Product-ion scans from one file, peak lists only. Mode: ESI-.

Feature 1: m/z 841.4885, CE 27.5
841.4821 (46)
627.2415 (29)
534.2239 (25)
309.2067 (83)
277.2186 (100)
89.9471 (19)
59.0685 (22)

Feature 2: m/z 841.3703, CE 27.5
116.9724 (3)
116.9286 (100)
99.9258 (8)

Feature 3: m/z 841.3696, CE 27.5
116.9286 (100)
99.9258 (9)

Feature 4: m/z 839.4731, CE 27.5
600.7338 (99)
583.5045 (94)
283.1459 (84)
154.9170 (98)
105.0847 (91)
102.0745 (72)
92.1084 (100)
84.8923 (77)
75.9825 (74)
61.9882 (81)
59.9683 (75)

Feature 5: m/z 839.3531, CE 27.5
116.9286 (100)
99.9258 (9)

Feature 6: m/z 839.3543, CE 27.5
116.9286 (100)
99.9258 (8)

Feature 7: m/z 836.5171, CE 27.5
61.9883 (100)

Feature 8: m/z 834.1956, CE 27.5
771.1989 (52)
609.1468 (11)
462.0815 (15)
301.0356 (46)
300.0273 (30)
299.0200 (100)
271.0252 (59)
255.0312 (5)
243.0290 (5)
151.0038 (10)

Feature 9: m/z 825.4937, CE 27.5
814.4891 (53)
625.5433 (53)
483.9553 (54)
277.2172 (100)
69.0816 (41)
59.9664 (42)

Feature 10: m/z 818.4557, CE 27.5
209.1180 (3)
61.9883 (100)

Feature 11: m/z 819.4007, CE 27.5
699.3507 (3)
437.1272 (4)
397.1354 (9)
361.2361 (4)
279.2329 (10)
141.0171 (35)
71.0139 (4)
59.0139 (100)

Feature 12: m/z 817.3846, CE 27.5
697.3341 (10)
437.1289 (4)
397.1364 (10)
359.2200 (4)
277.2172 (10)
141.0171 (37)
96.9930 (6)
59.0139 (100)

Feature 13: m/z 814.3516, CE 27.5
85.0293 (3)
71.0138 (4)
61.9883 (100)
59.0139 (13)

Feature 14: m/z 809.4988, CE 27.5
693.3655 (97)
576.7837 (100)
257.8574 (98)

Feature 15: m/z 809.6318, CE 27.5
455.3541 (100)

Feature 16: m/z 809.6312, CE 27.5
455.3541 (100)

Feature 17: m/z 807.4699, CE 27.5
293.1763 (41)
236.1056 (63)
221.1550 (100)
220.1472 (51)
205.1235 (5)
192.1160 (8)
177.0924 (5)
71.0138 (6)

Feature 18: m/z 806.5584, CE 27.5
501.3601 (100)

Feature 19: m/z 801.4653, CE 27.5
277.2176 (100)
253.0938 (12)
235.0826 (5)
227.1299 (7)
209.1187 (81)
201.1135 (42)
101.0244 (4)
83.0504 (4)
71.0139 (4)
59.0139 (5)

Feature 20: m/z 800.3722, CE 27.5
61.9884 (100)
59.0139 (9)

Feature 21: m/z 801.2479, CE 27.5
353.0885 (16)
191.0565 (100)
179.0355 (9)
135.0454 (14)
133.0297 (7)
96.9603 (3)
93.0348 (3)
85.0296 (7)

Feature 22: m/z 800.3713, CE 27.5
61.9884 (100)
59.0139 (10)

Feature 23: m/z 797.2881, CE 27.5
279.0518 (7)
163.0403 (100)
119.0503 (59)
115.0039 (5)
71.0139 (14)

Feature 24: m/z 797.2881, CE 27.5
279.0518 (7)
163.0403 (100)
119.0503 (59)
115.0039 (5)
71.0139 (14)

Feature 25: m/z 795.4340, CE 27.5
116.9286 (100)
99.9258 (7)

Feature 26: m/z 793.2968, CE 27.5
116.9724 (7)
116.9286 (100)
99.9259 (8)

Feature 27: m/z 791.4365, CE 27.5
542.6117 (19)
445.7300 (18)
439.3241 (42)
277.2184 (39)
209.1182 (100)
131.1143 (17)
105.0972 (15)
92.1085 (65)
82.9322 (15)
79.1094 (15)

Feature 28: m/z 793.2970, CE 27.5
117.0194 (3)
116.9286 (100)
99.9258 (7)

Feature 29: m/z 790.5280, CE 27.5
485.3282 (100)

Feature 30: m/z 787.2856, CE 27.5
283.0287 (33)
191.0350 (8)
160.9917 (27)
132.9967 (4)
121.0296 (31)
119.0503 (10)
117.0018 (11)
90.9860 (100)
83.0139 (4)
73.0118 (11)

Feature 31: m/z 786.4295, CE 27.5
61.9883 (100)

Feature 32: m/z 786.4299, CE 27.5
61.9884 (100)

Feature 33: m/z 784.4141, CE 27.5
277.2169 (4)
209.1185 (7)
61.9883 (100)

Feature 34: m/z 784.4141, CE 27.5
61.9883 (100)

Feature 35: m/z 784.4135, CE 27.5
61.9883 (100)

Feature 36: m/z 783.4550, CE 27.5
277.2473 (4)
277.2173 (100)
253.0935 (5)
227.1297 (5)
209.1188 (69)
59.0140 (14)

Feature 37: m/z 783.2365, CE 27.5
353.0886 (11)
191.0565 (100)
93.0347 (3)
85.0296 (6)

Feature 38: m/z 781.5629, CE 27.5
487.3447 (100)
471.3452 (5)
469.3351 (14)
443.3542 (19)
411.3287 (6)
409.3109 (9)
293.2127 (15)
275.2024 (13)
171.1022 (10)
97.0659 (3)

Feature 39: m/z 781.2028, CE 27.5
439.0865 (25)
96.9696 (100)
96.9604 (19)
78.9591 (44)

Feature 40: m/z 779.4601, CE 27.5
459.2236 (7)
277.2176 (100)
253.0935 (7)
223.1342 (49)
205.1237 (7)
195.1387 (7)
59.0139 (20)

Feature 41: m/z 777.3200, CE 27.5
337.0937 (19)
191.0563 (100)
121.0296 (23)
93.0346 (4)
85.0295 (7)
71.0138 (4)

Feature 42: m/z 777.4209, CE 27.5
642.7100 (18)
277.2169 (100)
209.1187 (73)
201.1130 (60)
160.8426 (32)
96.9598 (28)
71.0143 (16)

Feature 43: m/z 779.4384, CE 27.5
191.0564 (100)
93.0344 (5)
85.0295 (15)

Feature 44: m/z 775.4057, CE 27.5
737.4094 (13)
721.4157 (34)
695.4039 (21)
461.2034 (6)
442.2196 (4)
316.2547 (4)
278.2215 (4)
277.2179 (100)
235.0815 (5)
225.1137 (53)
207.1029 (8)
197.1185 (6)
181.0869 (4)
171.1028 (28)
163.1128 (5)
92.1090 (6)
74.9149 (3)
69.0345 (4)
61.9884 (4)

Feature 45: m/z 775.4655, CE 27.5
96.9601 (100)
78.9591 (3)

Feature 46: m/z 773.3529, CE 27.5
773.3525 (100)
736.6025 (6)
541.3523 (5)
202.2549 (4)
161.0459 (5)
92.1014 (4)
74.0461 (4)
71.9087 (4)
59.0141 (6)

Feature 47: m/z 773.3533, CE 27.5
773.3514 (100)
714.3638 (12)
587.5324 (12)
59.0139 (91)

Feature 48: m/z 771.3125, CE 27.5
116.9286 (100)
99.9258 (8)

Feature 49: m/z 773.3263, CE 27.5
96.9601 (100)
78.9591 (5)

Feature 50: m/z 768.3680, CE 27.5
61.9883 (100)
59.0138 (4)

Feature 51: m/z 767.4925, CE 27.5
88.9881 (100)
60.9931 (21)

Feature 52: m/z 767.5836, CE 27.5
471.3486 (100)
311.1683 (7)
295.2282 (35)
277.2186 (11)
171.1028 (5)
96.9604 (6)

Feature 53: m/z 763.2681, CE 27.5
353.0886 (12)
191.0566 (100)
133.0298 (4)
93.0347 (5)
85.0297 (7)

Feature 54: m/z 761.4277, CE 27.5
761.4271 (19)
468.1047 (15)
318.3913 (13)
279.2326 (73)
227.1276 (15)
209.1191 (100)
201.9492 (14)
115.1178 (13)
92.9281 (16)
60.0555 (12)
58.9780 (10)

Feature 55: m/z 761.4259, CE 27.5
761.4246 (33)
655.8311 (16)
382.3874 (15)
307.8703 (16)
279.2334 (100)
259.8767 (15)
209.1187 (33)
204.8571 (17)
138.0836 (15)
92.9279 (27)
84.0105 (14)
61.9884 (20)

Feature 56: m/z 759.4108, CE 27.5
434.8518 (73)
282.7567 (77)
277.2160 (100)
211.7616 (75)
210.0779 (84)
209.2384 (71)
209.1173 (70)
196.1468 (79)
66.0640 (63)

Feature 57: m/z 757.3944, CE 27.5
757.3956 (70)
595.0608 (31)
306.3446 (29)
277.2179 (37)
140.9842 (29)
104.8664 (31)
92.1013 (100)
78.0550 (27)
74.0970 (29)
56.0569 (26)
56.0542 (23)

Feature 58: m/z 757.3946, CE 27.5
721.4167 (44)
658.4180 (8)
476.3758 (8)
278.2189 (8)
277.2179 (100)
229.8377 (7)
207.1028 (31)
199.1323 (6)
148.0670 (7)
125.0215 (6)
88.9881 (41)
87.9315 (6)
61.9883 (47)
61.9857 (6)
60.9931 (6)
59.0139 (7)

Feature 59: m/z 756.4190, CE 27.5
61.9884 (100)

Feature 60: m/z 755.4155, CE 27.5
654.3090 (100)
460.7334 (92)
183.9156 (87)
95.9681 (84)
56.0136 (76)

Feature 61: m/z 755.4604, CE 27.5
459.3464 (5)
277.2174 (56)
253.0927 (15)
199.1343 (100)
181.1228 (16)
92.1082 (5)
59.0139 (10)

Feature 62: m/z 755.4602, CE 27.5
277.2177 (100)
277.1876 (3)
253.0933 (6)
199.1344 (68)
92.1077 (8)
59.0139 (10)

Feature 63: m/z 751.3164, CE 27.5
116.9286 (100)
99.9259 (7)

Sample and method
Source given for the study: Crataegus pinnatifida
Acquired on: Q Exactive
Project: Reference metabolome of Crataegus pinnatifida, several tissues, redundant spectra removed
